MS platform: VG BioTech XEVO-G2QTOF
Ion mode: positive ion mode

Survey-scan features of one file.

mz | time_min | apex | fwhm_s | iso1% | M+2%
207.157 | 11.45 | 3.5e2 | 2 | - | -
158.117 | 11.45 | 4.7e2 | 3 | - | -
146.983 | 11.45 | 4.0e2 | 1 | - | -
207.162 | 11.45 | 3.0e2 | 2 | - | -
289.145 | 11.45 | 5.5e2 | 1 | - | -
610.189 | 11.46 | 3.3e2 | 3 | - | -
335.198 | 11.46 | 4.3e2 | 1 | - | -
525.222 | 11.46 | 4.3e2 | 1 | - | -
351.189 | 11.46 | 4.1e2 | 1 | - | -
171.145 | 11.47 | 4.9e2 | 1 | - | -
200.164 | 11.47 | 3.2e2 | 1 | - | -
339.341 | 11.47 | 3.9e2 | 1 | - | -
365.172 | 11.47 | 3.1e2 | 1 | - | -
236.143 | 11.47 | 4.9e2 | 0 | - | -
279.157 | 11.47 | 2.9e2 | 1 | - | -
124.089 | 11.47 | 4.7e2 | 1 | - | -
111.090 | 11.47 | 4.2e2 | 4 | - | -
523.850 | 11.47 | 3.6e2 | 1 | - | -
501.842 | 11.47 | 3.2e2 | 1 | - | -
170.096 | 11.48 | 3.3e2 | 5 | - | -
525.231 | 11.48 | 3.3e2 | 2 | - | -
436.341 | 11.48 | 3.3e2 | 2 | - | -
349.181 | 11.48 | 3.1e2 | 1 | - | -
143.126 | 11.48 | 3.6e2 | 2 | - | -
191.962 | 11.48 | 3.1e2 | 1 | - | -
279.160 | 11.48 | 6.0e2 | 1 | - | -
235.178 | 11.48 | 4.0e2 | 2 | - | -
985.659 | 11.48 | 3.5e2 | 2 | 63 | 54
240.160 | 11.48 | 3.1e2 | 2 | - | -
167.035 | 11.49 | 5.9e2 | 1 | - | -
289.142 | 11.49 | 4.0e2 | 2 | - | -
337.328 | 11.49 | 6.4e2 | 3 | - | -
941.597 | 11.49 | 4.2e2 | 2 | - | -
493.327 | 11.49 | 3.4e2 | 1 | - | -
319.301 | 11.50 | 6.5e2 | 2 | - | -
512.302 | 11.50 | 5.6e2 | 2 | 59 | -
942.614 | 11.50 | 4.7e2 | 3 | - | -
111.093 | 11.50 | 3.7e2 | 2 | - | -
167.033 | 11.50 | 7.7e2 | 1 | - | -
187.124 | 11.50 | 3.7e2 | 1 | - | -
124.084 | 11.50 | 5.5e2 | 0 | - | -
809.538 | 11.50 | 4.0e2 | 1 | 47 | -
282.305 | 11.50 | 4.0e2 | 1 | 26 | -
254.158 | 11.50 | 3.3e2 | 1 | - | -
607.304 | 11.50 | 3.1e2 | 1 | - | -
525.221 | 11.50 | 3.0e2 | 1 | - | -
146.980 | 11.50 | 4.8e2 | 7 | - | -
279.159 | 11.50 | 7.1e2 | 1 | - | -
367.182 | 11.50 | 3.7e2 | 1 | - | -
513.299 | 11.51 | 2.9e2 | 1 | - | -
985.643 | 11.51 | 6.6e2 | 4 | 68 | -
289.140 | 11.51 | 3.6e2 | 2 | - | -
335.200 | 11.51 | 3.4e2 | 3 | - | -
338.337 | 11.51 | 6.6e2 | 1 | - | -
167.034 | 11.51 | 6.4e2 | 2 | - | -
809.552 | 11.51 | 5.5e2 | 1 | - | -
765.515 | 11.51 | 5.1e2 | 1 | 26 | -
501.837 | 11.51 | 4.9e2 | 2 | 56 | -
289.144 | 11.51 | 4.7e2 | 1 | - | -
853.564 | 11.51 | 7.6e2 | 2 | - | -
523.851 | 11.52 | 3.6e2 | 2 | - | -
765.530 | 11.52 | 4.5e2 | 1 | - | -
236.139 | 11.52 | 3.6e2 | 1 | - | -
941.588 | 11.52 | 3.1e2 | 1 | - | -
525.217 | 11.52 | 3.1e2 | 1 | - | -
1029.663 | 11.52 | 3.0e2 | 3 | - | -
809.524 | 11.52 | 3.8e2 | 1 | - | -
226.178 | 11.52 | 3.5e2 | 1 | - | -
985.666 | 11.52 | 3.5e2 | 1 | - | -
104.107 | 11.52 | 5.9e2 | 2 | - | -
430.245 | 11.52 | 5.1e2 | 3 | - | -
700.564 | 11.52 | 3.7e2 | 1 | - | -
766.528 | 11.52 | 2.9e2 | 1 | - | -
721.498 | 11.53 | 7.2e2 | 1 | - | -
167.037 | 11.53 | 3.3e2 | 1 | - | -
409.272 | 11.53 | 3.9e2 | 3 | - | -
236.144 | 11.53 | 6.8e2 | 2 | - | -
436.347 | 11.53 | 3.6e2 | 2 | - | -
810.535 | 11.53 | 3.6e2 | 1 | - | -
354.412 | 11.53 | 3.0e2 | 2 | - | -
700.551 | 11.53 | 4.0e2 | 0 | - | -
254.157 | 11.53 | 3.3e2 | 1 | - | -
853.588 | 11.53 | 4.8e2 | 1 | - | -
392.296 | 11.53 | 3.4e2 | 1 | - | -
811.537 | 11.53 | 3.1e2 | 1 | - | -
525.228 | 11.54 | 3.4e2 | 1 | - | -
744.584 | 11.54 | 4.8e2 | 2 | 45 | -
371.311 | 11.54 | 3.3e2 | 1 | - | -
722.502 | 11.54 | 4.8e2 | 2 | - | -
767.506 | 11.54 | 3.1e2 | 1 | 73 | -
124.084 | 11.55 | 3.9e2 | 1 | - | -
367.193 | 11.55 | 3.8e2 | 1 | - | -
523.847 | 11.55 | 3.3e2 | 2 | 38 | -
245.115 | 11.55 | 7.6e2 | 7 | - | -
534.316 | 11.55 | 4.5e2 | 3 | - | -
282.297 | 11.55 | 4.0e2 | 0 | - | -
207.159 | 11.55 | 2.9e2 | 3 | - | -
722.477 | 11.55 | 3.8e2 | 1 | - | -
254.154 | 11.55 | 3.7e2 | 1 | - | -
354.410 | 11.55 | 3.0e2 | 1 | - | -
367.186 | 11.55 | 3.0e2 | 3 | - | -
153.139 | 11.55 | 7.0e2 | 6 | - | -
490.294 | 11.55 | 4.2e2 | 2 | - | -
338.340 | 11.56 | 6.1e2 | 2 | - | -
700.561 | 11.56 | 5.7e2 | 2 | - | -
766.534 | 11.56 | 3.4e2 | 1 | - | -
722.492 | 11.56 | 7.1e2 | 3 | - | -
171.149 | 11.56 | 7.2e2 | 9 | - | -
766.519 | 11.56 | 6.8e2 | 4 | - | -
612.506 | 11.56 | 6.2e2 | 1 | - | -
941.632 | 11.56 | 5.8e2 | 3 | - | -
225.168 | 11.56 | 5.1e2 | 4 | - | -
130.157 | 11.56 | 4.1e2 | 1 | - | -
568.476 | 11.56 | 4.0e2 | 1 | - | -
810.562 | 11.56 | 2.9e2 | 1 | - | -
897.590 | 11.57 | 7.3e2 | 5 | - | -
590.404 | 11.57 | 5.1e2 | 2 | - | -
289.146 | 11.57 | 3.8e2 | 1 | - | -
392.291 | 11.57 | 3.4e2 | 1 | - | -
110.020 | 11.57 | 7.2e2 | 6 | - | -
512.299 | 11.57 | 4.0e2 | 2 | - | -
679.465 | 11.57 | 3.6e2 | 2 | - | -
612.512 | 11.57 | 7.5e2 | 1 | - | -
338.346 | 11.57 | 6.1e2 | 2 | 25 | -
786.449 | 11.57 | 5.6e2 | 1 | - | -
335.200 | 11.57 | 4.0e2 | 2 | - | -
240.158 | 11.57 | 3.8e2 | 2 | - | -
853.580 | 11.57 | 3.8e2 | 1 | - | -
111.022 | 11.57 | 3.1e2 | 1 | - | -
700.562 | 11.57 | 5.4e2 | 2 | 45 | -
765.489 | 11.57 | 4.3e2 | 1 | - | -
764.531 | 11.57 | 3.1e2 | 1 | - | -
187.127 | 11.57 | 3.0e2 | 1 | - | -
338.336 | 11.58 | 4.7e2 | 2 | - | -
700.538 | 11.58 | 3.0e2 | 1 | - | -
235.182 | 11.58 | 2.9e2 | 3 | - | -
111.091 | 11.58 | 4.0e2 | 4 | - | -
349.178 | 11.58 | 4.3e2 | 1 | - | -
809.515 | 11.58 | 3.9e2 | 2 | - | -
351.186 | 11.58 | 3.3e2 | 0 | - | -
524.453 | 11.58 | 5.4e2 | 3 | - | -
679.459 | 11.58 | 3.7e2 | 3 | - | -
719.376 | 11.58 | 3.3e2 | 3 | - | -
759.411 | 11.58 | 3.8e2 | 1 | 71 | -
853.548 | 11.58 | 3.6e2 | 1 | - | -
568.482 | 11.59 | 7.7e2 | 2 | - | -
245.117 | 11.59 | 6.2e2 | 1 | - | -
853.557 | 11.59 | 6.1e2 | 1 | - | -
236.148 | 11.59 | 5.4e2 | 1 | - | -
351.195 | 11.59 | 3.3e2 | 1 | - | -
353.220 | 11.59 | 3.0e2 | 1 | - | -
634.427 | 11.59 | 4.6e2 | 1 | - | -
289.143 | 11.59 | 4.6e2 | 1 | - | -
146.982 | 11.59 | 4.2e2 | 1 | - | -
546.377 | 11.59 | 3.9e2 | 1 | - | -
141.960 | 11.59 | 3.5e2 | 1 | - | -
236.961 | 11.59 | 3.0e2 | 1 | - | -
897.604 | 11.59 | 4.1e2 | 1 | - | -
254.151 | 11.59 | 3.7e2 | 2 | - | -
349.181 | 11.59 | 4.8e2 | 1 | - | -
367.192 | 11.59 | 3.2e2 | 1 | - | -
635.444 | 11.59 | 3.2e2 | 1 | - | -
613.511 | 11.59 | 3.0e2 | 1 | - | -
480.426 | 11.59 | 4.2e2 | 4 | - | -
787.461 | 11.59 | 3.9e2 | 2 | - | -
585.459 | 11.59 | 3.9e2 | 2 | - | -
226.187 | 11.59 | 3.3e2 | 1 | - | -
281.291 | 11.60 | 5.2e2 | 2 | - | -
590.416 | 11.60 | 5.1e2 | 2 | - | -
985.653 | 11.60 | 3.8e2 | 2 | - | -
809.554 | 11.60 | 5.1e2 | 1 | - | -
634.421 | 11.60 | 3.4e2 | 1 | - | -
634.437 | 11.60 | 5.6e2 | 1 | - | -
234.965 | 11.60 | 5.3e2 | 1 | - | -
700.549 | 11.60 | 4.5e2 | 2 | - | -
897.586 | 11.60 | 4.1e2 | 1 | - | -
354.413 | 11.60 | 3.6e2 | 1 | - | -
413.309 | 11.60 | 5.6e2 | 1 | - | -
429.240 | 11.60 | 4.1e2 | 1 | - | -
502.368 | 11.60 | 3.9e2 | 1 | - | -
568.466 | 11.60 | 3.1e2 | 1 | - | -
502.347 | 11.60 | 3.7e2 | 1 | - | -
759.401 | 11.60 | 3.0e2 | 2 | - | -
809.540 | 11.61 | 7.5e2 | 4 | 42 | -
512.315 | 11.61 | 3.3e2 | 1 | - | -
569.481 | 11.61 | 3.2e2 | 0 | - | -
678.473 | 11.61 | 5.6e2 | 1 | - | -
254.154 | 11.61 | 5.1e2 | 1 | - | -
787.470 | 11.61 | 4.3e2 | 1 | - | -
457.340 | 11.61 | 4.1e2 | 1 | - | -
744.589 | 11.61 | 3.5e2 | 1 | - | -
764.529 | 11.61 | 3.2e2 | 2 | - | -
765.540 | 11.61 | 5.1e2 | 1 | - | -
338.344 | 11.61 | 5.0e2 | 1 | - | -
158.119 | 11.61 | 3.5e2 | 1 | - | -
635.449 | 11.61 | 3.2e2 | 1 | - | -
633.448 | 11.61 | 7.8e2 | 1 | - | -
524.443 | 11.61 | 3.4e2 | 2 | - | -
721.476 | 11.61 | 6.2e2 | 1 | - | -
897.603 | 11.61 | 3.6e2 | 1 | - | -
546.391 | 11.62 | 3.6e2 | 1 | - | -
429.237 | 11.62 | 3.6e2 | 1 | - | -
365.171 | 11.62 | 3.6e2 | 2 | - | -
512.296 | 11.62 | 3.3e2 | 2 | - | -
236.963 | 11.62 | 2.9e2 | 1 | - | -
656.545 | 11.62 | 3.9e2 | 2 | - | -
225.166 | 11.63 | 3.6e2 | 4 | - | -
413.307 | 11.63 | 4.9e2 | 1 | - | -
349.177 | 11.63 | 3.9e2 | 1 | - | -
656.525 | 11.63 | 3.2e2 | 1 | - | -
810.551 | 11.63 | 2.9e2 | 1 | - | -
245.116 | 11.63 | 7.8e2 | 4 | - | -
524.450 | 11.63 | 4.7e2 | 1 | - | -
897.596 | 11.63 | 4.0e2 | 1 | - | -
678.462 | 11.63 | 4.5e2 | 1 | - | -
289.142 | 11.63 | 5.1e2 | 2 | - | -
722.506 | 11.63 | 3.1e2 | 1 | - | -
721.477 | 11.64 | 7.3e2 | 1 | - | -
130.158 | 11.64 | 6.4e2 | 3 | - | -
589.418 | 11.64 | 6.0e2 | 1 | - | -
568.472 | 11.64 | 3.7e2 | 2 | 29 | -
207.162 | 11.64 | 2.9e2 | 2 | - | -
104.107 | 11.64 | 7.6e2 | 2 | - | -
457.329 | 11.64 | 6.0e2 | 3 | - | -
634.445 | 11.64 | 4.3e2 | 1 | - | -
413.299 | 11.64 | 5.6e2 | 2 | - | -
146.979 | 11.64 | 4.2e2 | 4 | - | -
633.449 | 11.64 | 5.8e2 | 1 | - | -
785.446 | 11.64 | 4.6e2 | 1 | - | -
236.960 | 11.64 | 4.0e2 | 2 | - | -
289.140 | 11.65 | 5.7e2 | 5 | - | -
124.085 | 11.65 | 4.6e2 | 1 | - | -
367.185 | 11.65 | 3.8e2 | 1 | - | -
656.533 | 11.65 | 3.3e2 | 2 | - | -
700.555 | 11.65 | 3.2e2 | 1 | - | -
171.146 | 11.65 | 5.0e2 | 1 | - | -
281.295 | 11.65 | 4.4e2 | 1 | - | -
187.126 | 11.65 | 3.6e2 | 1 | - | -
349.178 | 11.66 | 5.1e2 | 1 | - | -
722.480 | 11.66 | 3.4e2 | 3 | 57 | -
100.076 | 11.66 | 3.4e2 | 1 | - | -
89.506 | 11.66 | 3.0e2 | 2 | - | -
234.962 | 11.66 | 3.6e2 | 1 | - | -
391.288 | 11.66 | 3.2e2 | 1 | - | -
254.159 | 11.66 | 3.8e2 | 1 | - | -
184.983 | 11.66 | 3.1e2 | 1 | - | -
501.350 | 11.67 | 4.8e2 | 1 | - | -
413.298 | 11.67 | 3.9e2 | 1 | - | -
765.518 | 11.67 | 6.4e2 | 1 | - | -
153.142 | 11.67 | 4.1e2 | 1 | - | -
367.190 | 11.67 | 4.0e2 | 3 | - | -
236.964 | 11.67 | 3.7e2 | 4 | - | -
207.158 | 11.67 | 3.6e2 | 1 | - | -
146.981 | 11.67 | 4.6e2 | 7 | - | -
234.963 | 11.67 | 3.3e2 | 1 | - | -
589.402 | 11.68 | 5.1e2 | 2 | 31 | -
678.467 | 11.68 | 3.4e2 | 1 | - | -
545.372 | 11.68 | 3.0e2 | 1 | - | -
677.468 | 11.68 | 4.5e2 | 1 | - | -
351.190 | 11.68 | 4.1e2 | 2 | - | -
354.409 | 11.68 | 3.4e2 | 1 | - | -
289.143 | 11.68 | 5.7e2 | 1 | - | -
130.158 | 11.68 | 5.2e2 | 4 | - | -
225.169 | 11.68 | 4.8e2 | 2 | - | -
545.392 | 11.68 | 2.9e2 | 1 | - | -
399.191 | 11.69 | 3.0e2 | 1 | - | -
419.310 | 11.69 | 6.7e2 | 1 | - | -
104.107 | 11.69 | 6.7e2 | 3 | - | -
124.088 | 11.69 | 5.2e2 | 1 | - | -
226.182 | 11.69 | 3.2e2 | 1 | - | -
225.165 | 11.69 | 3.2e2 | 2 | - | -
181.988 | 11.69 | 2.9e2 | 1 | - | -
381.173 | 11.69 | 3.1e2 | 1 | - | -
281.295 | 11.70 | 3.3e2 | 3 | - | -
363.160 | 11.70 | 3.2e2 | 1 | - | -
765.531 | 11.70 | 3.0e2 | 2 | - | -
383.189 | 11.70 | 3.8e2 | 1 | - | -
349.183 | 11.70 | 4.7e2 | 2 | - | -
158.117 | 11.70 | 4.0e2 | 3 | - | -
171.149 | 11.71 | 7.4e2 | 3 | - | -
236.144 | 11.71 | 6.6e2 | 7 | - | -
421.251 | 11.71 | 4.6e2 | 2 | - | -
240.159 | 11.71 | 4.1e2 | 2 | - | -
525.218 | 11.71 | 3.7e2 | 1 | - | -
351.193 | 11.71 | 5.4e2 | 3 | - | -
254.154 | 11.71 | 4.7e2 | 4 | - | -
457.271 | 11.71 | 7.5e2 | 3 | - | -
234.965 | 11.71 | 4.1e2 | 1 | - | -
354.410 | 11.71 | 4.0e2 | 1 | - | -
153.138 | 11.71 | 6.4e2 | 4 | - | -
633.442 | 11.71 | 3.5e2 | 2 | - | -
399.193 | 11.71 | 3.0e2 | 0 | - | -
111.091 | 11.71 | 4.4e2 | 4 | - | -
721.484 | 11.71 | 3.8e2 | 3 | 37 | 36
429.237 | 11.71 | 3.1e2 | 1 | - | -
367.183 | 11.72 | 5.1e2 | 2 | - | -
236.141 | 11.72 | 6.2e2 | 3 | - | -
381.167 | 11.72 | 3.4e2 | 1 | - | -
525.225 | 11.73 | 4.5e2 | 1 | - | -
187.127 | 11.73 | 2.9e2 | 1 | - | -
419.317 | 11.74 | 7.1e2 | 2 | - | -
226.179 | 11.74 | 4.0e2 | 1 | - | -
335.203 | 11.74 | 3.7e2 | 1 | - | -
289.139 | 11.74 | 5.2e2 | 2 | - | -
367.187 | 11.74 | 5.6e2 | 2 | - | -
421.256 | 11.74 | 3.6e2 | 1 | - | -
429.238 | 11.75 | 3.2e2 | 1 | - | -
170.095 | 11.75 | 3.6e2 | 1 | - | -
235.177 | 11.75 | 3.0e2 | 2 | - | -
457.272 | 11.75 | 6.4e2 | 1 | - | -
420.319 | 11.75 | 3.3e2 | 1 | - | -
111.090 | 11.75 | 4.4e2 | 1 | - | -
111.019 | 11.75 | 5.4e2 | 1 | - | -
765.512 | 11.75 | 3.5e2 | 1 | 45 | 20
335.193 | 11.76 | 4.3e2 | 1 | - | -
231.099 | 11.76 | 2.9e2 | 1 | - | -
124.087 | 11.77 | 7.1e2 | 5 | - | -
225.167 | 11.77 | 4.4e2 | 3 | - | -
236.962 | 11.77 | 3.4e2 | 1 | - | -
254.153 | 11.77 | 5.3e2 | 2 | - | -
141.961 | 11.77 | 3.6e2 | 1 | - | -
226.178 | 11.77 | 3.2e2 | 1 | - | -
338.340 | 11.77 | 3.2e2 | 3 | - | -
335.188 | 11.77 | 3.1e2 | 1 | - | -
146.979 | 11.78 | 4.2e2 | 2 | - | -
349.179 | 11.78 | 5.9e2 | 1 | - | -
351.188 | 11.78 | 3.6e2 | 1 | - | -
638.419 | 11.78 | 3.4e2 | 1 | - | -
234.962 | 11.78 | 3.4e2 | 4 | - | -
236.144 | 11.79 | 6.5e2 | 1 | - | -
637.399 | 11.79 | 4.7e2 | 2 | - | -
158.117 | 11.79 | 3.4e2 | 2 | - | -
419.314 | 11.79 | 4.3e2 | 1 | 23 | -
335.206 | 11.79 | 2.9e2 | 1 | - | -
363.157 | 11.79 | 3.0e2 | 2 | - | -
89.506 | 11.79 | 3.8e2 | 2 | - | -
236.960 | 11.80 | 3.3e2 | 1 | - | -
143.124 | 11.80 | 3.1e2 | 1 | - | -
637.412 | 11.80 | 6.1e2 | 2 | - | -
153.138 | 11.81 | 6.9e2 | 3 | - | -
104.106 | 11.81 | 6.2e2 | 4 | - | -
225.171 | 11.81 | 3.6e2 | 2 | - | -
289.132 | 11.81 | 3.6e2 | 1 | - | -
335.195 | 11.82 | 4.0e2 | 1 | - | -
813.480 | 11.82 | 4.8e2 | 1 | - | -
254.155 | 11.82 | 4.8e2 | 1 | - | -
419.305 | 11.82 | 3.5e2 | 1 | - | -
457.270 | 11.82 | 3.1e2 | 2 | 24 | -
100.075 | 11.83 | 3.1e2 | 1 | - | -
365.167 | 11.83 | 3.1e2 | 1 | - | -
146.979 | 11.83 | 4.2e2 | 4 | - | -
184.986 | 11.83 | 3.6e2 | 1 | - | -
226.180 | 11.83 | 3.3e2 | 1 | - | -
814.502 | 11.83 | 4.7e2 | 2 | - | -
349.179 | 11.83 | 4.7e2 | 2 | - | -
236.964 | 11.83 | 3.8e2 | 4 | - | -
637.413 | 11.84 | 4.0e2 | 1 | - | -
815.491 | 11.84 | 3.4e2 | 1 | - | -
170.096 | 11.84 | 2.9e2 | 2 | - | -
335.202 | 11.85 | 3.8e2 | 1 | - | -
351.193 | 11.86 | 3.7e2 | 2 | 26 | -
814.492 | 11.86 | 6.6e2 | 1 | - | -
158.117 | 11.86 | 2.9e2 | 2 | - | -
128.107 | 11.86 | 6.9e2 | 1 | - | -
234.962 | 11.86 | 3.5e2 | 1 | - | -
225.172 | 11.86 | 3.0e2 | 1 | - | -
184.985 | 11.87 | 3.4e2 | 3 | - | -
321.308 | 11.87 | 4.8e2 | 1 | - | -
814.504 | 11.87 | 3.8e2 | 1 | - | -
254.159 | 11.87 | 3.1e2 | 1 | - | -
279.096 | 11.87 | 3.2e2 | 1 | - | -
236.141 | 11.87 | 6.0e2 | 3 | - | -
814.494 | 11.87 | 3.5e2 | 2 | - | -
525.225 | 11.87 | 3.0e2 | 1 | - | -
353.208 | 11.88 | 3.1e2 | 1 | - | -
187.128 | 11.88 | 3.2e2 | 1 | - | -
231.096 | 11.88 | 3.1e2 | 1 | - | -
289.142 | 11.88 | 6.4e2 | 2 | - | -
266.152 | 11.88 | 4.9e2 | 1 | - | -
237.663 | 11.88 | 3.3e2 | 1 | - | -
675.675 | 11.88 | 3.0e2 | 2 | - | -
349.177 | 11.89 | 5.1e2 | 2 | - | -
254.151 | 11.89 | 4.1e2 | 1 | - | -
351.195 | 11.89 | 4.7e2 | 1 | - | -
111.020 | 11.89 | 4.4e2 | 1 | - | -
211.172 | 11.89 | 3.5e2 | 1 | - | -
676.681 | 11.89 | 3.0e2 | 1 | - | -
226.182 | 11.89 | 5.7e2 | 2 | - | -
231.101 | 11.89 | 3.0e2 | 1 | - | -
226.178 | 11.89 | 5.8e2 | 4 | - | -
193.158 | 11.89 | 3.4e2 | 2 | - | -
438.262 | 11.90 | 4.8e2 | 0 | - | -
349.186 | 11.90 | 4.1e2 | 1 | - | -
365.168 | 11.90 | 3.4e2 | 2 | - | -
322.322 | 11.90 | 3.3e2 | 1 | - | -
813.503 | 11.90 | 5.3e2 | 1 | - | -
367.186 | 11.90 | 4.5e2 | 3 | - | -
104.106 | 11.91 | 5.2e2 | 3 | - | -
111.091 | 11.91 | 4.7e2 | 6 | - | -
526.315 | 11.91 | 4.6e2 | 2 | - | -
